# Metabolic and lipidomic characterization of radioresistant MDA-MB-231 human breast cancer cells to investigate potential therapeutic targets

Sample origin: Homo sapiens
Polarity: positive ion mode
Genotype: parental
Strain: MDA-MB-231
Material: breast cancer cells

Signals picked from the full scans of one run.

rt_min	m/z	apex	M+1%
1.43	782.8	2.5e4	-
1.43	579.5	2.4e4	-
1.43	796.5	2.3e4	-
1.43	768.7	1.9e4	-
1.43	1033.8	1.9e4	-
1.43	1015.1	1.8e4	-
1.43	687.5	1.8e4	61
1.43	814.9	2.9e4	-
1.43	625.9	2.4e4	-
1.43	537.2	1.9e4	-
1.43	1037.8	1.8e4	96
1.43	685.0	1.8e4	-
1.43	896.7	1.7e4	-
1.43	613.9	1.7e4	-
1.43	1009.0	2.7e4	-
1.43	790.8	2.2e4	-
1.43	680.0	2.1e4	-
1.43	631.1	1.8e4	-
1.43	746.5	3.3e4	-
1.43	805.2	3.1e4	71
1.43	798.6	2.6e4	-
1.43	824.4	2.3e4	-
1.43	564.3	2.3e4	-
1.44	594.2	2.7e4	-
1.44	825.2	2.4e4	-
1.44	986.4	2.0e4	-
1.44	1069.5	1.8e4	-
1.44	793.4	1.8e4	-
1.44	1038.6	1.7e4	-
1.44	504.5	2.2e4	-
1.44	616.0	1.9e4	-
1.44	686.1	1.8e4	-
1.44	733.2	2.4e4	-
1.44	810.6	2.3e4	-
1.44	639.1	2.3e4	-
1.44	808.5	2.2e4	-
1.44	836.3	2.0e4	53
1.44	598.9	1.8e4	-
1.44	985.4	2.7e4	-
1.44	627.2	2.6e4	-
1.44	703.6	2.5e4	-
1.44	684.1	2.3e4	-
1.44	1168.3	2.3e4	-
1.44	600.8	2.3e4	-
1.44	1037.0	2.3e4	-
1.44	624.5	2.1e4	-
1.44	537.3	1.9e4	-
1.44	579.1	3.0e4	-
1.44	825.5	1.8e4	-
1.44	705.0	1.8e4	-
1.45	733.5	3.0e4	-
1.45	895.8	2.7e4	-
1.45	590.8	2.3e4	-
1.45	641.6	2.0e4	-
1.45	747.1	2.0e4	-
1.45	756.7	1.9e4	-
1.45	657.3	1.8e4	-
1.45	768.2	1.8e4	-
1.45	746.5	3.1e4	-
1.45	816.8	2.9e4	-
1.45	591.1	2.4e4	-
1.45	822.3	2.2e4	-
1.45	895.1	2.2e4	-
1.45	806.4	2.0e4	-
1.45	685.3	1.9e4	-
1.45	1043.0	1.8e4	-
1.45	1014.0	3.3e4	-
1.45	791.1	2.0e4	-
1.45	782.9	1.9e4	-
1.45	772.6	1.9e4	-
1.45	764.3	1.7e4	-
1.45	706.5	2.5e4	-
1.45	735.5	1.9e4	-
1.45	680.1	1.8e4	-
1.45	822.7	2.6e4	-
1.45	1034.6	2.1e4	-
1.45	1054.8	2.0e4	-
1.45	769.4	1.9e4	-
1.46	759.9	3.5e4	-
1.46	596.4	1.8e4	-
1.46	1071.7	1.7e4	-
1.46	593.0	3.3e4	-
1.46	522.4	1.9e4	-
1.46	766.5	1.8e4	-
1.46	746.2	2.3e4	-
1.46	896.0	2.2e4	-
1.46	616.9	2.0e4	-
1.46	791.2	1.9e4	-
1.46	624.2	1.8e4	-
1.46	677.1	1.8e4	-
1.46	836.8	1.8e4	-
1.46	1042.6	1.7e4	98
1.46	610.3	3.0e4	-
1.46	896.2	3.0e4	-
1.46	704.4	2.1e4	-
1.46	480.6	1.7e4	-
1.46	532.1	3.0e4	45
1.46	626.8	2.9e4	-
1.46	592.0	2.0e4	-
1.46	623.1	1.8e4	-
1.46	632.8	1.7e4	-
1.47	612.2	2.7e4	-
1.47	810.5	2.4e4	-
1.47	607.0	2.3e4	-
1.47	612.9	2.2e4	-
1.47	792.8	1.9e4	-
1.47	762.4	2.8e4	-
1.47	564.2	2.4e4	-
1.47	748.5	2.2e4	-
1.47	794.6	1.9e4	-
1.47	893.5	1.8e4	69
1.47	616.2	1.7e4	-
1.47	720.9	2.1e4	-
1.47	775.1	1.9e4	-
1.47	719.5	1.9e4	-
1.47	830.6	1.9e4	-
1.47	703.8	1.9e4	-
1.47	628.9	1.8e4	-
1.47	485.2	1.7e4	-
1.47	748.7	1.7e4	-
1.48	1036.1	2.3e4	-
1.48	1042.1	2.0e4	-
1.48	504.6	1.8e4	-
1.48	523.2	1.7e4	-
1.48	681.1	1.7e4	-
1.48	1037.4	2.2e4	-
1.48	774.3	2.0e4	-
1.48	808.0	1.9e4	-
1.48	606.1	1.8e4	-
1.48	706.8	1.8e4	-
1.48	1014.5	3.1e4	-
1.48	818.1	3.0e4	-
1.48	508.7	2.5e4	-
1.48	684.1	2.2e4	-
1.48	831.2	2.1e4	-
1.48	1033.5	2.0e4	-
1.48	624.0	1.9e4	-
1.48	639.1	1.8e4	-
1.48	960.8	1.7e4	-
1.48	1084.4	1.7e4	-
1.48	1089.1	2.9e4	-
1.48	814.7	2.8e4	-
1.48	832.1	2.0e4	-
1.48	642.5	1.9e4	-
1.48	1037.9	1.8e4	-
1.48	720.7	2.8e4	-
1.48	944.4	2.4e4	-
1.48	782.8	1.8e4	-
1.48	480.6	1.7e4	-
1.48	824.7	1.7e4	-
1.49	784.9	3.3e4	-
1.49	585.1	2.6e4	53
1.49	792.2	1.9e4	-
1.49	734.6	3.3e4	58
1.49	1014.3	2.9e4	-
1.49	579.8	2.1e4	-
1.49	840.8	2.0e4	-
1.49	1072.3	1.9e4	-
1.49	721.3	3.2e4	-
1.49	895.5	2.4e4	-
1.49	1035.4	2.4e4	-
1.49	630.8	2.2e4	-
1.49	797.4	1.9e4	-
1.49	835.3	2.1e4	-
1.49	641.3	1.9e4	-
1.49	606.4	1.8e4	-
1.49	613.1	3.3e4	-
1.49	810.5	2.4e4	73
1.49	780.3	2.0e4	-
1.49	757.8	1.8e4	-
1.49	1069.8	1.7e4	-
1.50	563.3	3.1e4	-
1.50	759.2	2.8e4	-
1.50	814.8	2.7e4	-
1.50	1168.5	2.6e4	72
1.50	790.1	2.5e4	-
1.50	776.1	2.1e4	-
1.50	706.8	1.8e4	-
1.50	1015.2	1.8e4	78
1.50	1037.7	1.7e4	-
1.50	774.9	2.5e4	-
1.50	615.1	2.4e4	53
1.50	625.4	2.3e4	-
1.50	677.1	2.0e4	-
1.50	920.8	1.8e4	-
1.50	615.3	1.8e4	-
1.50	815.2	2.9e4	-
1.50	776.4	2.2e4	-
1.50	607.7	2.2e4	-
1.50	704.5	2.0e4	-
1.50	794.4	1.7e4	-
1.50	730.6	1.7e4	-
1.50	762.9	2.3e4	-
1.50	1035.5	2.1e4	-
1.50	747.7	1.9e4	-
1.50	619.1	1.8e4	-
1.50	687.2	1.8e4	-
1.50	612.4	2.0e4	-
1.50	798.4	1.8e4	-
1.50	772.9	1.7e4	-
1.51	808.6	2.2e4	-
1.51	580.1	2.2e4	-
1.51	811.4	1.9e4	-
1.51	777.2	1.8e4	-
1.51	616.8	1.7e4	-
1.51	1040.3	1.7e4	71
1.51	1070.2	1.7e4	-
1.51	720.8	2.5e4	-
1.51	625.5	2.3e4	-
1.51	747.6	1.9e4	-
1.51	576.2	1.9e4	-
1.51	633.0	1.8e4	-
1.51	565.2	1.7e4	-
1.51	642.8	1.7e4	-
1.51	627.1	2.5e4	-
1.51	612.6	2.3e4	-
1.51	522.8	2.1e4	-
1.51	579.7	2.1e4	-
1.51	1034.0	1.9e4	-
1.51	734.6	3.5e4	46
1.51	1169.4	2.5e4	-
1.51	831.8	2.2e4	-
1.51	833.5	2.1e4	-
1.51	1043.2	2.0e4	70
1.51	1071.9	1.8e4	-
1.51	1071.6	1.8e4	-
1.51	1033.2	1.8e4	-
1.51	591.4	1.8e4	-
1.51	1038.8	1.7e4	-
1.51	608.8	3.4e4	-
1.51	782.9	2.4e4	-
1.51	792.5	2.4e4	-
1.51	834.6	2.3e4	-
1.51	791.1	1.9e4	-
1.52	768.5	2.7e4	-
1.52	815.3	2.5e4	-
1.52	706.5	2.5e4	-
1.52	895.3	2.2e4	-
1.52	687.3	2.0e4	-
1.52	1036.0	1.9e4	-
1.52	703.6	1.9e4	-
1.52	597.1	1.8e4	-
1.52	782.6	3.0e4	-
1.52	585.1	2.6e4	-
1.52	985.3	2.6e4	-
1.52	628.2	2.0e4	-
1.52	773.4	2.0e4	-
1.52	1088.1	1.9e4	-
1.52	733.5	3.5e4	-
1.52	799.9	3.2e4	-
1.52	626.9	2.7e4	-
1.52	591.7	2.0e4	-
1.52	813.4	1.8e4	-
1.52	629.2	1.7e4	-
1.52	774.8	3.1e4	-
1.52	1034.3	2.4e4	-
1.52	834.6	2.3e4	-
1.52	686.2	2.0e4	-
1.52	959.9	1.9e4	80
1.52	814.2	1.9e4	-
1.52	537.1	1.8e4	-
1.52	830.8	1.7e4	83
1.52	623.9	1.7e4	-
1.52	816.7	3.0e4	-
1.52	663.7	1.8e4	-
1.52	986.5	1.8e4	-
1.53	718.5	2.6e4	-
1.53	817.3	3.3e4	-
1.53	896.7	2.1e4	-
1.53	641.9	2.0e4	-
1.53	1042.6	1.9e4	-
1.53	773.1	1.7e4	-
1.53	1014.4	3.2e4	-
1.53	808.7	2.5e4	-
1.53	1035.1	1.9e4	-
1.53	628.9	1.7e4	-
1.53	508.7	2.6e4	-
1.53	1087.3	1.8e4	-
1.53	598.6	1.8e4	-
1.53	586.3	1.7e4	-
1.53	816.1	3.2e4	-
1.53	720.8	2.9e4	-
1.53	719.9	2.3e4	-
1.53	631.0	2.0e4	-
1.53	634.8	1.9e4	-
1.53	680.2	1.9e4	-
1.53	1061.3	1.9e4	-
1.54	625.1	2.9e4	-
1.54	768.5	2.4e4	-
1.54	775.4	2.2e4	-
1.54	815.1	2.1e4	-
1.54	747.4	2.0e4	-
1.54	795.5	1.9e4	-
1.54	985.3	1.8e4	-
1.54	1034.5	1.8e4	-
1.54	747.8	1.8e4	-
1.54	1156.9	1.7e4	-
1.54	766.5	1.7e4	-
1.54	703.8	1.7e4	-
1.54	796.9	1.7e4	-
1.54	608.6	3.4e4	-
1.54	596.0	2.7e4	-
1.54	579.7	2.0e4	-
1.54	504.5	1.8e4	-
1.54	780.5	1.8e4	-
1.54	565.0	1.7e4	-
1.54	1035.8	3.2e4	-
1.54	612.0	2.5e4	-
1.54	1014.8	2.2e4	-
1.54	797.8	2.2e4	-
1.54	684.0	1.8e4	-
1.54	721.3	2.7e4	56
1.54	576.4	2.5e4	-
1.54	627.6	2.2e4	-
1.54	790.1	2.2e4	-
1.54	1168.4	2.0e4	-
1.54	1008.6	1.9e4	-
1.54	583.0	1.7e4	-
1.55	594.2	3.1e4	-
1.55	733.5	3.1e4	-
1.55	626.3	2.3e4	-
1.55	772.6	2.2e4	-
1.55	685.0	1.9e4	-
1.55	1035.1	1.8e4	-
1.55	532.2	2.8e4	-
1.55	809.4	2.4e4	-
1.55	1009.0	2.2e4	-
1.55	575.8	1.7e4	-
1.55	616.1	1.7e4	-
1.55	896.2	2.3e4	-
1.55	823.1	2.2e4	82
1.55	832.0	2.0e4	-
1.55	680.2	1.9e4	-
1.55	686.8	1.9e4	-
1.55	811.3	1.8e4	72
1.55	1033.2	1.8e4	-
1.55	703.9	1.7e4	-
1.55	784.9	3.4e4	-
1.55	718.4	2.5e4	-
1.55	744.4	2.1e4	60
1.55	537.1	1.9e4	-
1.55	1045.9	1.8e4	-
1.55	563.0	3.3e4	-
1.55	608.1	2.8e4	-
1.55	789.8	2.8e4	-
1.55	592.5	2.7e4	-
1.55	822.7	2.5e4	-
1.55	721.7	2.1e4	-
1.55	703.1	1.9e4	-
1.55	780.4	1.7e4	-
1.56	592.8	3.4e4	-
1.56	719.6	2.3e4	-
1.56	757.8	2.0e4	-
1.56	748.2	2.0e4	-
1.56	606.8	1.9e4	-
1.56	1072.3	1.9e4	82
1.56	836.4	1.8e4	-
1.56	1039.6	1.7e4	-
1.56	811.7	3.0e4	-
1.56	735.4	2.0e4	-
1.56	830.9	2.0e4	-
1.56	598.9	2.0e4	-
1.56	640.8	2.0e4	-
1.56	632.7	1.7e4	-
1.56	578.3	3.1e4	-
1.56	1014.1	2.8e4	52
1.56	718.6	2.3e4	-
1.56	626.6	2.3e4	-
1.56	776.2	2.2e4	-
1.56	746.8	2.2e4	-
1.56	595.6	2.4e4	-
1.56	633.2	1.9e4	-
1.56	813.5	1.9e4	-
1.56	522.7	1.8e4	-
1.56	1013.8	2.9e4	-
1.56	835.1	2.1e4	-
1.56	590.7	1.8e4	-
1.56	985.8	1.8e4	-
1.56	617.3	1.7e4	-
1.57	508.6	3.0e4	-
1.57	817.6	2.7e4	-
1.57	810.6	2.5e4	-
1.57	768.4	2.1e4	-
1.57	782.5	3.0e4	-
1.57	625.2	2.7e4	-
1.57	721.4	2.4e4	-
1.57	808.6	2.1e4	-
1.57	1088.1	1.9e4	-
1.57	759.7	2.7e4	-
1.57	824.7	2.1e4	-
1.57	798.8	2.0e4	-
1.57	591.9	1.7e4	-
1.57	684.0	1.7e4	-
1.57	746.7	2.6e4	-
1.57	944.1	2.4e4	63
1.57	704.5	2.3e4	-
1.57	622.7	2.3e4	-
1.57	748.6	2.2e4	58
1.57	627.4	2.2e4	-
1.57	613.4	1.8e4	-
